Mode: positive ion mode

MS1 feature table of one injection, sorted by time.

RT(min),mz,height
4.98,256.863,5.1e0
5.02,581.183,1.6e1
5.02,144.963,6.1e0
5.03,114.972,1.6e1
5.05,304.862,1.3e1
5.05,153.962,1.1e1
5.05,184.927,1.0e1
5.05,303.850,7.4e0
5.05,103.965,6.1e0
5.07,185.987,1.1e1
5.07,885.361,9.1e0
5.07,109.514,4.1e0
5.08,124.960,1.1e1
5.10,142.994,2.5e1
5.10,191.144,2.3e1
5.10,135.974,2.0e1
5.10,236.941,9.1e0
5.10,612.181,7.1e0
5.12,141.990,1.5e1
5.12,243.897,5.1e0
5.15,158.007,1.4e1
5.15,530.072,1.1e1
5.15,735.307,9.1e0
5.15,108.517,9.1e0
5.17,301.864,1.3e1
5.17,303.858,9.3e0
5.19,100.961,2.3e1
5.19,112.018,1.0e1
5.20,601.661,1.8e1
5.20,187.932,1.6e1
5.20,528.175,1.4e1
5.20,119.963,1.3e1
5.20,126.967,1.1e1
5.22,521.688,3.2e1
5.22,433.121,2.4e1
5.22,184.927,1.2e1
5.22,463.134,1.1e1
5.22,243.892,1.1e1
5.22,112.959,1.0e1
5.22,181.932,8.1e0
5.24,625.180,2.6e1
5.24,520.676,2.5e1
5.24,108.965,1.8e1
5.24,565.150,8.1e0
5.25,211.435,9.1e0
5.27,611.178,1.2e1
5.27,103.966,1.1e1
5.29,179.073,1.5e1
5.29,100.365,5.1e0
5.29,444.776,5.1e0
5.29,149.992,4.8e0
5.31,297.092,1.7e1
5.31,161.973,1.1e1
5.31,231.053,8.1e0
5.31,560.094,7.1e0
5.32,610.193,1.5e1
5.34,116.966,1.1e1
5.34,298.870,1.1e1
5.34,181.927,9.2e0
5.37,159.964,8.1e0
5.39,734.305,1.9e1
5.39,110.980,1.5e1
5.39,102.509,1.4e1
5.41,128.952,1.8e1
5.41,302.863,1.6e1
5.41,478.141,9.1e0
5.42,544.271,3.2e1
5.42,391.290,1.4e1
5.42,187.981,8.1e0
5.44,110.985,4.1e0
5.48,100.961,1.9e1
5.48,119.960,1.4e1
5.48,126.970,1.3e1
5.51,135.976,2.6e1
5.51,109.972,1.7e1
5.51,181.930,9.1e0
5.51,103.966,7.1e0
5.51,102.010,5.3e0
5.53,112.959,1.5e1
5.53,179.071,8.1e0
5.53,897.346,6.1e0
5.54,153.962,1.5e1
5.54,187.925,1.1e1
5.54,741.232,1.0e1
5.54,183.926,5.1e0
5.56,142.995,1.9e1
5.56,387.097,1.3e1
5.56,776.245,1.1e1
5.59,690.277,2.8e1
5.59,112.019,2.4e1
5.59,156.966,9.6e0
5.61,108.963,2.3e1
5.61,130.971,1.8e1
5.61,128.035,7.1e0
5.63,112.954,9.2e0
5.63,155.975,9.1e0
5.65,185.989,1.0e1
5.66,156.998,9.4e0
5.66,498.269,8.1e0
5.66,211.425,7.1e0
5.68,178.996,2.0e1
5.70,609.192,7.2e0
5.70,149.990,5.1e0
5.71,182.964,2.3e1
5.71,158.008,1.1e1
5.73,108.967,1.7e1
5.73,108.519,1.0e1
5.73,110.978,9.5e0
5.76,139.993,3.1e1
5.76,752.309,2.6e1
5.76,153.963,1.9e1
5.76,184.929,1.5e1
5.76,181.927,1.4e1
5.80,114.965,2.3e1
5.80,153.131,1.0e1
5.82,102.510,1.5e1
5.83,191.149,2.1e1
5.83,733.291,2.0e1
5.85,126.971,1.0e1
5.92,393.112,3.2e1
5.92,794.244,3.2e1
5.92,791.738,3.2e1
5.92,860.194,2.9e1
5.92,800.287,2.6e1
5.92,208.076,2.6e1
5.92,783.323,2.4e1
5.92,832.241,2.4e1
5.92,404.114,2.1e1
5.92,546.084,2.0e1
5.92,799.243,1.6e1
5.92,510.230,1.2e1
5.93,161.027,3.2e1
5.93,772.273,2.9e1
5.93,597.185,2.5e1
5.93,780.252,2.5e1
5.93,542.263,2.4e1
5.93,112.020,1.7e1
5.93,394.601,1.3e1
5.93,416.616,1.3e1
5.95,416.123,2.4e1
5.95,700.262,1.9e1
5.97,380.612,2.5e1
5.97,267.898,1.2e1
5.97,202.128,1.0e1
6.00,125.966,2.4e1
6.00,135.974,2.2e1
6.00,108.965,1.9e1
6.02,187.930,2.4e1
6.02,128.955,2.0e1
6.02,397.607,2.0e1
6.02,112.959,1.7e1
6.02,109.970,1.3e1
6.04,114.968,2.0e1
6.04,146.962,5.1e0
6.05,184.936,1.2e1
6.07,530.251,2.1e1
6.07,108.961,1.7e1
6.07,153.968,1.0e1
6.07,159.971,1.0e1
6.09,833.467,1.7e1
6.09,118.965,1.2e1
6.12,100.960,1.7e1
6.12,112.017,1.3e1
6.12,181.925,1.1e1
6.12,151.988,5.1e0
6.14,156.968,1.1e1
6.14,391.298,7.3e0
6.16,147.959,1.2e1
6.16,155.971,8.1e0
6.17,156.998,1.3e1
6.17,243.886,1.2e1
6.17,109.517,6.1e0
6.19,119.958,1.3e1
6.21,130.970,1.6e1
6.21,126.971,1.3e1
6.21,768.312,1.0e1
6.22,188.982,8.1e0
6.24,110.980,1.1e1
6.26,397.623,8.1e0
6.27,184.928,1.6e1
6.27,749.329,1.4e1
6.27,782.323,1.3e1
6.27,102.011,5.0e0
6.29,109.974,1.0e1
6.29,404.625,1.0e1
6.31,243.884,1.5e1
6.33,187.927,2.7e1
6.34,738.306,1.6e1
6.34,124.963,1.5e1
6.34,102.951,7.1e0
6.36,498.269,2.1e1
6.36,155.974,1.0e1
6.39,704.301,1.2e1
6.39,159.968,1.2e1
6.39,183.931,1.1e1
6.39,101.067,5.1e0
6.41,256.855,4.1e0
6.43,267.907,1.0e1
6.43,189.929,7.1e0
6.44,161.974,9.1e0
